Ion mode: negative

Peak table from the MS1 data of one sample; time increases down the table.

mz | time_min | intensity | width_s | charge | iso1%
712.517 | 14.45 | 1.3e1 | 5 | - | -
506.959 | 14.45 | 7.1e0 | 6 | - | -
272.784 | 14.46 | 7.1e0 | 4 | - | -
208.829 | 14.47 | 1.6e1 | 4 | - | -
112.988 | 14.47 | 1.6e1 | 5 | - | -
182.863 | 14.48 | 1.9e1 | 5 | - | -
322.745 | 14.48 | 9.1e0 | 3 | - | -
201.855 | 14.48 | 8.1e0 | 7 | - | -
163.868 | 14.49 | 1.5e1 | 9 | - | -
270.859 | 14.49 | 1.0e1 | 6 | - | -
887.697 | 14.49 | 2.1e1 | 5 | - | -
197.804 | 14.49 | 2.0e1 | 9 | - | -
486.270 | 14.50 | 1.0e1 | 5 | - | -
138.873 | 14.51 | 2.7e1 | 10 | - | -
208.826 | 14.51 | 1.4e1 | 3 | - | -
293.175 | 14.52 | 3.3e1 | 3 | - | -
162.840 | 14.52 | 1.9e1 | 7 | - | -
200.853 | 14.52 | 1.8e1 | 6 | - | -
134.891 | 14.53 | 4.8e1 | 6 | - | -
314.733 | 14.53 | 1.2e1 | 8 | - | -
326.181 | 14.53 | 1.1e1 | 8 | - | -
137.007 | 14.54 | 1.8e1 | 4 | - | -
883.661 | 14.54 | 7.1e0 | 3 | - | -
104.909 | 14.54 | 5.1e0 | 4 | - | -
118.923 | 14.54 | 7.1e0 | 3 | - | -
134.870 | 14.55 | 1.8e1 | 5 | - | -
101.933 | 14.55 | 1.6e1 | 14 | - | -
915.690 | 14.55 | 1.2e1 | 3 | - | -
210.819 | 14.55 | 1.1e1 | 5 | - | -
479.334 | 14.55 | 9.1e0 | 3 | - | -
263.165 | 14.56 | 4.3e1 | 12 | - | -
136.874 | 14.56 | 3.8e1 | 6 | - | -
163.863 | 14.57 | 1.5e1 | 2 | - | -
916.717 | 14.57 | 1.0e1 | 3 | - | -
325.188 | 14.58 | 4.4e1 | 34 | - | -
178.864 | 14.58 | 1.8e1 | 8 | - | -
395.251 | 14.58 | 9.4e0 | 7 | - | -
888.674 | 14.59 | 1.6e1 | 8 | - | -
711.503 | 14.59 | 1.5e1 | 7 | - | -
125.929 | 14.59 | 1.3e1 | 5 | - | -
197.809 | 14.60 | 1.9e1 | 7 | - | -
200.860 | 14.60 | 1.6e1 | 4 | - | -
114.932 | 14.60 | 1.2e1 | 4 | - | -
901.688 | 14.62 | 3.4e1 | 5 | - | -
691.387 | 14.62 | 1.4e1 | 4 | - | -
457.323 | 14.62 | 1.1e1 | 4 | - | -
208.823 | 14.63 | 1.5e1 | 4 | - | -
137.006 | 14.63 | 1.4e1 | 4 | - | -
192.835 | 14.63 | 1.1e1 | 6 | - | -
218.813 | 14.63 | 6.1e0 | 5 | - | -
182.863 | 14.64 | 1.7e1 | 4 | - | -
195.816 | 14.64 | 1.6e1 | 4 | - | -
806.605 | 14.64 | 5.1e0 | 4 | - | -
112.986 | 14.65 | 1.9e1 | 6 | - | -
521.387 | 14.65 | 7.1e0 | 4 | - | -
118.926 | 14.65 | 1.1e1 | 4 | - | -
455.297 | 14.65 | 7.3e0 | 4 | - | -
114.940 | 14.66 | 1.6e1 | 4 | - | -
318.722 | 14.66 | 1.4e1 | 4 | - | -
113.929 | 14.66 | 1.4e1 | 4 | - | -
108.902 | 14.66 | 6.1e0 | 4 | - | -
962.339 | 14.66 | 5.1e0 | 5 | - | -
486.285 | 14.68 | 1.6e1 | 3 | - | -
321.219 | 14.68 | 1.5e1 | 6 | - | -
144.911 | 14.68 | 1.0e1 | 5 | - | -
713.527 | 14.70 | 1.3e1 | 3 | - | -
182.859 | 14.71 | 1.4e1 | 6 | - | -
887.682 | 14.71 | 3.1e1 | 4 | - | -
697.485 | 14.71 | 2.5e1 | 11 | - | -
449.334 | 14.71 | 9.1e0 | 4 | - | -
117.930 | 14.72 | 2.7e1 | 3 | - | -
481.340 | 14.72 | 2.0e1 | 7 | - | -
178.859 | 14.72 | 1.6e1 | 3 | - | -
293.176 | 14.73 | 3.3e1 | 12 | - | -
443.316 | 14.73 | 1.5e1 | 3 | - | -
494.101 | 14.73 | 1.3e1 | 4 | - | -
492.104 | 14.73 | 1.3e1 | 7 | - | -
915.359 | 14.73 | 5.1e0 | 4 | - | -
888.697 | 14.74 | 2.0e1 | 5 | 1 | 51
294.176 | 14.75 | 7.1e0 | 4 | - | -
136.884 | 14.76 | 5.6e1 | 4 | - | -
451.323 | 14.76 | 2.6e1 | 5 | - | -
263.164 | 14.76 | 4.4e1 | 8 | - | -
118.913 | 14.76 | 2.1e1 | 5 | - | -
184.864 | 14.76 | 1.0e1 | 5 | - | -
164.842 | 14.77 | 1.4e1 | 5 | - | -
915.687 | 14.78 | 1.6e1 | 6 | - | -
572.428 | 14.78 | 1.3e1 | 6 | - | -
174.830 | 14.79 | 4.6e1 | 10 | - | -
136.875 | 14.79 | 4.2e1 | 8 | - | -
161.867 | 14.79 | 2.0e1 | 6 | - | -
129.870 | 14.79 | 7.1e0 | 7 | - | -
683.501 | 14.80 | 2.0e1 | 6 | - | -
437.344 | 14.80 | 1.9e1 | 4 | - | -
195.812 | 14.80 | 1.6e1 | 9 | - | -
102.946 | 14.81 | 8.1e0 | 5 | - | -
915.674 | 14.81 | 1.2e1 | 6 | - | -
144.923 | 14.82 | 1.3e1 | 7 | - | -
467.331 | 14.83 | 2.3e1 | 5 | - | -
137.010 | 14.83 | 1.5e1 | 4 | - | -
